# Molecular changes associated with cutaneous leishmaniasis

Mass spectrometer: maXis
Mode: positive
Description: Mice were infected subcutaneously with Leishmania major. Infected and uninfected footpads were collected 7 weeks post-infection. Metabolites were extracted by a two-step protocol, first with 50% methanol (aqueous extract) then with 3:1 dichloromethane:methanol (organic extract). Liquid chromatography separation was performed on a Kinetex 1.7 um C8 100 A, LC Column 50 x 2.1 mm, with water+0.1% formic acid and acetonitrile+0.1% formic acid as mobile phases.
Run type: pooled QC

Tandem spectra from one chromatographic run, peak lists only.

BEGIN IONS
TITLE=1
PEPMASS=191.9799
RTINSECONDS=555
77.0443 16
81.0542 10
83.0893 16
92.0534 14
92.9553 4
100.0238 12
102.9521 18
104.9665 11
105.9622 22
106.9694 7
107.0532 15
107.9605 19
118.9589 9
119.0506 13
119.0894 12
121.9681 9
122.9652 9
123.9672 100
125.9620 9
125.9913 8
128.9326 12
132.9587 7
146.9445 8
146.9793 7
149.9415 11
150.9390 17
168.9891 8
END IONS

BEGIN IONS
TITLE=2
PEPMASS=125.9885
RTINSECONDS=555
84.9317 12
84.9626 100
102.9538 7
102.9730 33
119.9601 7
120.9605 12
120.9841 23
END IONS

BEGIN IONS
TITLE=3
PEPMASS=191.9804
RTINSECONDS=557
90.9535 15
92.9371 10
99.9558 8
100.9527 8
104.9505 13
105.0714 9
105.9642 37
107.9637 16
108.9477 9
113.9670 9
118.9528 8
119.9640 7
120.9608 8
121.9673 14
122.9741 14
123.9681 100
124.9768 10
125.9711 7
127.9815 6
133.9616 12
135.0567 13
141.9645 8
142.0009 8
144.9554 13
150.9374 7
151.9499 11
165.0096 9
167.9593 13
179.0241 18
188.9268 20
END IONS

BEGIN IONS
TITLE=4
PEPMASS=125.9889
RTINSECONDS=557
78.0196 7
84.0605 9
84.9313 6
84.9627 100
85.9648 7
102.9480 8
102.9760 51
103.9587 8
108.9637 6
116.9753 10
120.9858 5
END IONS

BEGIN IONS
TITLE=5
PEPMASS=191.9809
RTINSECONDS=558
82.9380 11
84.9599 8
90.9049 11
95.0317 3
100.9532 11
105.0736 8
105.9683 20
107.0500 7
107.9605 7
108.9162 7
116.0653 8
118.9849 7
122.9420 5
122.9876 5
123.9663 100
124.0804 6
125.9418 8
127.9649 7
132.9702 5
133.9622 10
134.9679 8
135.0491 29
136.0667 3
146.9821 7
147.0052 9
150.9415 8
151.9472 6
160.9736 8
164.0240 7
164.9579 8
167.9809 5
188.9228 20
END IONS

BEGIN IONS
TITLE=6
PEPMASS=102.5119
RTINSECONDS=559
77.0185 17
79.0196 28
88.0262 100
91.1259 20
96.8982 22
96.9464 11
97.0081 40
97.0319 74
END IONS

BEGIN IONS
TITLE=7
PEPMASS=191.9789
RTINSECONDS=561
77.0424 18
79.0278 19
89.9670 17
93.0740 8
100.9444 6
105.9659 65
107.9629 33
113.9653 13
115.0069 12
121.9659 11
122.9718 13
123.9657 100
135.0413 11
147.0255 16
162.9557 17
165.0085 15
180.9113 15
END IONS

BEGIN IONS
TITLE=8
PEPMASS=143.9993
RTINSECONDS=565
80.9426 10
80.9934 7
84.9628 25
97.0096 11
99.0049 22
114.9689 11
116.9743 30
119.9502 8
120.9864 10
121.9687 100
122.1002 4
132.9740 8
136.9548 8
END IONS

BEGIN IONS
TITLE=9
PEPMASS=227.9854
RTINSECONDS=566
74.9560 38
90.9495 100
98.9771 14
100.9456 13
102.9756 12
107.0876 8
113.9597 11
114.9813 10
115.9809 17
116.9720 13
118.9449 86
118.9768 23
119.9721 15
120.9822 7
123.9472 19
123.9693 11
124.0868 12
125.9676 11
126.9687 9
128.9519 11
131.9770 55
135.9470 13
136.9541 59
139.9879 14
146.9682 14
153.9542 28
154.9547 8
163.9447 15
163.9631 12
164.9361 15
178.0753 12
181.9516 40
184.0060 13
186.9541 8
192.9431 9
220.0856 13
END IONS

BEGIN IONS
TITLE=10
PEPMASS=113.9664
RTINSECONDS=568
83.0686 3
90.9502 100
91.0032 4
92.9535 2
100.9451 15
108.9606 53
END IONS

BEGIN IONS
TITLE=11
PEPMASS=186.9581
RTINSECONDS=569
74.9564 34
76.9312 13
81.0716 11
84.9608 10
86.0619 13
89.9423 10
90.9517 61
97.9721 42
100.9460 21
103.9831 18
107.9540 12
108.9489 19
108.9621 33
109.9618 13
113.9670 67
114.9709 13
116.9307 11
118.9457 100
118.9677 19
119.9753 15
124.9581 12
125.9674 22
126.9721 10
128.9653 9
131.9760 16
132.9949 10
136.9543 61
141.9651 9
145.9326 11
149.9808 13
153.0173 11
153.9615 19
154.9659 70
159.9727 11
172.9726 21
174.9815 15
END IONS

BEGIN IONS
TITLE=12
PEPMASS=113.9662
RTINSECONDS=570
89.9568 3
90.9502 100
91.9534 4
97.0729 4
100.9446 12
108.9601 67
109.9634 2
113.9647 13
END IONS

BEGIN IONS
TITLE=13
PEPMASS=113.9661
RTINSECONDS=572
90.9507 100
100.9458 21
108.9609 41
113.9672 7
END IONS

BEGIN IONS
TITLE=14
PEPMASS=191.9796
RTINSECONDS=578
82.9436 7
105.9643 21
116.9592 5
121.9713 10
122.9646 8
123.9673 100
124.0052 17
125.9691 9
126.0330 5
126.9368 13
126.9648 8
132.9647 15
133.0229 7
133.9654 15
144.9630 13
146.9495 8
150.9690 11
183.0213 8
END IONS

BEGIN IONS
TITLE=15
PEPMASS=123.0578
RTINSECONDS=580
80.0515 23
90.9529 13
96.0472 7
97.0097 7
100.9440 7
108.9600 7
117.9598 7
123.0581 100
END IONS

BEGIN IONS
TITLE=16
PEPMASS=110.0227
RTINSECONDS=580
74.9987 7
86.0114 4
87.0080 69
87.0575 3
90.9501 18
93.0087 9
95.0124 2
96.0119 100
97.0112 7
99.9504 28
104.9513 7
105.0166 26
107.9530 11
END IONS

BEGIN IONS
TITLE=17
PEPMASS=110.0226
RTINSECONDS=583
87.0070 59
90.9531 8
91.8873 14
91.9165 5
96.0129 100
97.9341 5
98.0191 8
99.9500 8
102.0136 8
105.0169 22
106.0166 9
END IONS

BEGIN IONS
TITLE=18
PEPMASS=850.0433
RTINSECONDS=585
93.0144 5
120.9835 6
154.9982 6
155.9863 6
164.9606 5
230.9281 6
243.9453 8
245.9385 30
246.9171 8
247.9304 15
248.9126 5
254.9784 8
264.9316 7
268.9261 7
299.9329 15
315.9433 5
319.9272 15
320.9318 5
337.9432 5
344.9439 5
357.9532 6
359.9457 9
442.9117 5
458.7173 5
471.9645 6
504.4561 5
521.1396 6
530.4320 7
543.9565 15
561.9800 5
586.3285 5
656.0084 5
659.2752 5
675.9667 8
808.0004 100
808.9878 13
END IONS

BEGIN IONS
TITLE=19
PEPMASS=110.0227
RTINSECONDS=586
85.0036 9
86.0127 10
86.9518 9
87.0064 41
87.0801 8
94.0120 13
96.0126 100
99.9512 5
107.0157 7
108.0130 8
END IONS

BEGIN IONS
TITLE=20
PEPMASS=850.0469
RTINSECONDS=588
88.0130 5
92.0321 7
95.0107 8
112.9717 5
125.9955 7
155.9798 6
175.9912 7
185.9506 5
232.9219 10
235.9778 5
245.9330 13
248.9447 8
249.9003 4
254.9845 5
277.9592 6
287.9549 4
289.9473 7
299.9344 7
319.9389 12
338.9358 4
339.9433 10
411.9431 7
420.0144 5
431.9549 5
543.9654 8
563.9604 11
574.0889 5
655.9716 8
675.9842 20
684.6301 4
694.0186 4
695.9891 5
807.9250 5
808.0015 100
809.0154 11
850.0455 5
END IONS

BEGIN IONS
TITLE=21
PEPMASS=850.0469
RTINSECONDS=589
95.0161 6
125.0187 6
153.9908 6
161.0382 6
175.9912 10
188.9299 6
200.9594 6
231.9224 7
234.9668 8
236.9584 7
237.9725 7
240.9767 7
244.9489 7
245.9385 23
248.9074 6
263.9394 8
264.9393 7
299.8857 7
299.9256 10
317.9440 7
319.9360 7
324.9336 8
337.9784 7
390.3957 6
450.3104 6
488.5296 6
506.7999 8
543.9648 10
565.9510 6
642.9615 7
655.9730 8
675.9692 10
687.3638 6
747.9836 6
808.0051 100
809.0021 9
END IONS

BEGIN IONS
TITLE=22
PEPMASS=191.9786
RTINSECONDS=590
74.9545 16
75.9259 9
82.9377 12
84.9497 16
105.9658 10
115.9689 15
116.9688 35
121.9729 22
123.9684 100
133.9655 16
134.0348 6
144.9491 12
145.0051 6
147.9427 8
148.9796 11
149.9488 7
173.0010 9
182.8942 8
182.9747 7
184.9588 6
188.9300 9
END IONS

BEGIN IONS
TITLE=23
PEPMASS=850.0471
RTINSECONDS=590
75.0071 4
81.0718 5
95.0152 4
175.9894 11
185.9481 7
212.9186 8
227.9649 5
234.9710 6
236.9705 6
237.9819 4
243.9451 6
245.9353 31
246.8632 7
246.9225 5
248.9145 9
250.9101 4
263.9443 5
264.9353 5
267.9932 5
299.9223 8
305.9487 5
315.9479 4
339.9407 5
350.9710 4
411.9388 6
449.9345 5
528.3569 4
655.9896 7
675.9802 9
676.9927 5
695.9850 8
807.9281 5
808.0010 100
808.8605 6
809.0018 17
850.0583 7
END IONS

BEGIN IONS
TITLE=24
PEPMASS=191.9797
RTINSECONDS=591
82.9510 9
95.0178 14
102.9722 9
105.0772 12
105.9647 44
108.9641 19
116.9675 30
118.0334 9
121.9693 49
122.9828 18
123.9659 100
125.9726 13
133.9633 19
135.0450 11
144.9628 10
150.9360 13
151.0114 10
167.9792 10
170.9230 13
178.9236 13
186.9358 16
END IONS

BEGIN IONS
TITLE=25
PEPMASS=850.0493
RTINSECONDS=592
96.0855 5
146.9971 4
175.9882 6
182.9702 8
207.9615 4
212.9209 6
228.9097 5
243.9440 6
245.9385 17
246.9240 9
247.9479 6
253.9686 4
254.9756 4
256.9662 6
266.9329 5
276.2281 4
299.9207 5
313.9784 4
319.9434 7
324.8209 4
339.9410 4
371.8278 4
451.9516 5
482.0013 5
543.9611 12
565.2218 5
583.9699 5
655.9777 9
675.9493 4
675.9918 19
689.3344 6
748.0419 5
808.0031 100
808.9318 5
809.0070 16
850.0516 4
END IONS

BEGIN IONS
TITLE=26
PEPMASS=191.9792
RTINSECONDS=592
82.9333 8
88.9395 10
90.9050 8
91.0557 8
98.0616 7
98.9562 10
105.9652 29
107.9629 6
108.9567 12
110.9461 4
116.9690 19
118.9726 10
120.9628 7
121.9697 25
123.9661 100
134.9896 7
135.0478 10
135.9458 10
144.9473 9
147.9713 9
151.9522 10
162.9622 17
170.9149 13
188.9239 18
END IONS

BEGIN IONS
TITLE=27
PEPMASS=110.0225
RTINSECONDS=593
84.0062 13
86.0097 12
87.0077 74
90.9513 37
95.0121 10
96.0121 100
100.9491 6
105.0204 10
END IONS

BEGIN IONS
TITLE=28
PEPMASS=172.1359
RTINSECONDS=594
79.0000 33
81.0700 12
84.9609 20
88.9101 39
88.9551 12
89.9043 14
89.9454 10
90.9039 37
90.9462 7
97.0107 28
99.0062 16
106.9632 15
107.8652 16
107.9545 23
108.9138 11
108.9621 19
117.9502 5
120.9489 16
121.0100 13
122.0224 100
125.9637 60
130.0064 10
130.9658 11
132.0051 8
139.9710 14
146.9816 7
148.9829 31
149.9363 21
149.9629 12
150.0116 15
157.0308 11
167.9529 21
END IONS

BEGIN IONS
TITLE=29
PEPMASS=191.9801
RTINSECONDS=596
79.9404 7
84.9637 7
89.9396 5
90.9516 5
92.9688 9
97.0256 6
100.9467 8
104.9603 4
105.0373 8
105.9648 15
108.9156 5
110.9564 8
113.9693 5
116.9697 19
118.9720 9
119.9652 7
120.9639 5
121.9685 14
123.9664 100
133.9599 5
134.0176 9
134.9802 5
136.9593 19
144.9852 5
146.9833 7
150.9471 3
151.9501 4
162.9438 3
166.9470 6
167.9677 5
170.9552 9
188.9342 8
END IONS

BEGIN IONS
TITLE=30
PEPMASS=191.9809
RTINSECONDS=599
74.9525 10
80.9463 5
82.9514 5
93.0732 13
96.0419 10
98.0975 5
104.9650 6
105.9670 33
108.9580 18
111.8752 9
113.9674 9
116.9713 7
119.9626 10
119.9767 11
121.9692 29
122.9708 10
123.9664 100
125.9652 10
125.9853 7
130.9905 10
132.9608 7
133.9594 5
134.9757 8
144.9615 9
146.9846 25
172.0156 13
END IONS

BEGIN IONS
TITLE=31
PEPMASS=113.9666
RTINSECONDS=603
78.0381 5
90.9501 100
100.9474 19
108.0134 15
108.9608 74
110.9768 13
END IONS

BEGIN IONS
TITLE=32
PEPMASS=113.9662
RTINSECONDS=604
89.9542 6
90.9508 100
99.0084 8
100.9464 21
108.9607 62
113.9671 9
END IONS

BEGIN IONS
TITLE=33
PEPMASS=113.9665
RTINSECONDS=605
88.9417 6
90.9499 100
91.9533 10
93.9478 8
99.0082 8
100.9453 4
108.9604 54
END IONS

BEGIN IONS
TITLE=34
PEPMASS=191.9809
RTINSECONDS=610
80.9490 15
82.9540 9
84.9648 7
90.9517 27
100.9472 7
105.9636 16
107.0507 11
107.9620 5
108.9601 5
121.9694 18
122.9655 12
123.9674 100
126.9586 8
134.9780 6
135.0480 7
139.9862 6
141.9530 5
143.9326 7
145.9258 5
148.9815 13
149.9430 8
150.0973 6
151.9521 6
152.9937 7
154.9603 7
167.9659 14
176.9446 7
END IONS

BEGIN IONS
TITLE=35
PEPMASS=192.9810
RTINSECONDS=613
79.0503 7
88.9715 10
92.9051 11
97.0085 9
100.9497 12
102.9706 6
107.9608 12
119.9788 12
120.9536 15
123.9654 100
125.9694 15
133.9607 21
136.0491 9
136.9599 22
137.9523 7
140.9513 12
147.0021 14
150.9729 15
164.9905 11
178.9652 13
188.9372 24
END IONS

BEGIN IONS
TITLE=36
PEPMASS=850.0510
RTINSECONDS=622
90.9999 4
92.0353 5
99.9999 4
101.9948 4
131.0408 4
154.9983 6
172.0151 4
175.9877 6
183.9519 4
185.9489 7
233.9819 6
244.9256 5
245.9398 17
246.9084 5
247.9356 6
248.9145 7
257.9346 5
264.9473 6
299.9314 8
317.9398 11
337.9369 4
340.9231 7
359.9524 4
404.9280 5
430.9483 4
431.9525 8
523.9462 6
563.9693 9
583.9677 6
655.9872 5
675.9797 11
678.0014 4
694.0148 7
768.3191 4
808.0032 100
808.9980 8
END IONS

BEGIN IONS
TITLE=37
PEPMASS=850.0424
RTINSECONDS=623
88.0236 6
175.9907 12
201.9942 5
216.9624 7
226.9789 6
232.7394 5
236.9567 7
245.9384 17
247.9325 6
249.9080 8
258.9590 8
261.9515 6
266.9252 6
299.9333 7
315.8925 6
317.9599 6
319.9336 17
319.9598 8
320.9099 7
350.9700 6
357.9583 12
358.9509 5
359.9540 6
391.9308 8
397.9287 6
431.9594 7
471.9728 8
543.9653 11
563.9683 11
632.6303 7
635.9828 8
650.5250 5
655.9844 7
675.9747 8
807.9986 100
808.9991 23
END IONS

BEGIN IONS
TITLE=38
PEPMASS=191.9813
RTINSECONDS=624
74.9550 6
82.9420 14
84.9641 8
90.9499 19
94.0441 6
94.0795 6
100.9601 5
105.9655 42
107.0506 7
107.9623 6
109.9063 6
113.9661 4
116.9526 9
116.9715 11
118.9494 8
118.9934 9
121.9671 12
122.9721 17
123.9667 100
124.9669 6
125.0032 7
126.9442 8
128.9336 5
128.9868 12
132.9648 7
136.9562 7
139.9860 5
146.9793 6
149.9550 5
162.9521 6
167.9431 7
167.9619 3
186.9333 6
END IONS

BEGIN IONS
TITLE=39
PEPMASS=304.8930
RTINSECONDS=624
90.9088 13
90.9472 29
91.0579 16
103.9774 15
111.8569 12
113.9654 17
125.8721 22
131.0869 18
143.8765 11
144.8919 13
145.0662 16
154.9411 15
161.0992 18
162.0025 18
164.8959 23
178.8710 22
179.9082 20
180.8900 27
181.9015 15
187.0037 15
196.0163 12
197.8900 39
198.9005 33
208.8852 31
213.8915 100
214.8917 14
226.8962 37
231.9044 13
241.9320 16
242.8966 13
250.2506 20
263.9013 29
264.9295 11
276.9081 15
279.8827 13
281.9246 18
END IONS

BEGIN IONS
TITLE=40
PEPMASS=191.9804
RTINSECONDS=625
80.9459 5
82.9496 18
86.9985 12
88.0186 11
88.0546 8
90.9489 26
103.9556 12
105.0042 10
105.9656 45
107.9620 53
114.9544 11
116.9689 15
120.9825 15
122.9707 9
123.9652 100
125.9694 8
126.9339 18
128.9647 6
133.9583 11
134.9764 11
136.9568 15
143.0826 16
151.0410 16
151.9561 10
154.9666 9
162.9611 13
167.9671 13
172.9764 9
END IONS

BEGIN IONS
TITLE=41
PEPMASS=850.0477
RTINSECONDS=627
75.0027 6
79.0069 6
88.0207 6
161.8099 6
202.9769 5
245.9380 25
248.9190 5
254.9743 9
257.9662 5
299.9276 13
317.9377 8
319.9337 7
320.9133 9
328.8911 6
339.9375 7
359.9496 8
369.9576 5
370.8120 5
387.0132 7
406.2811 8
411.9534 5
440.8370 6
451.9556 13
460.9919 7
469.9715 5
501.2383 6
543.9655 14
557.1746 6
563.9714 12
586.4076 8
655.9800 6
675.9972 15
722.2290 7
807.8636 8
807.9985 100
808.9944 18
END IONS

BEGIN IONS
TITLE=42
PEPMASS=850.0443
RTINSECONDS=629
92.0326 10
93.0020 5
148.9884 4
151.9452 4
155.0307 4
155.8577 6
172.0005 5
175.9925 6
234.9715 4
245.9370 15
266.9294 8
287.9919 5
330.9931 4
344.9312 4
348.9763 5
357.9473 4
368.9875 5
423.8696 5
429.9591 5
452.9359 4
495.6923 6
527.0592 5
543.9609 9
563.9833 5
584.9741 6
651.0211 4
655.9696 6
673.7720 6
675.9786 10
676.9894 7
695.9812 5
706.5806 6
807.9997 100
808.1395 5
809.0105 9
850.0426 19
END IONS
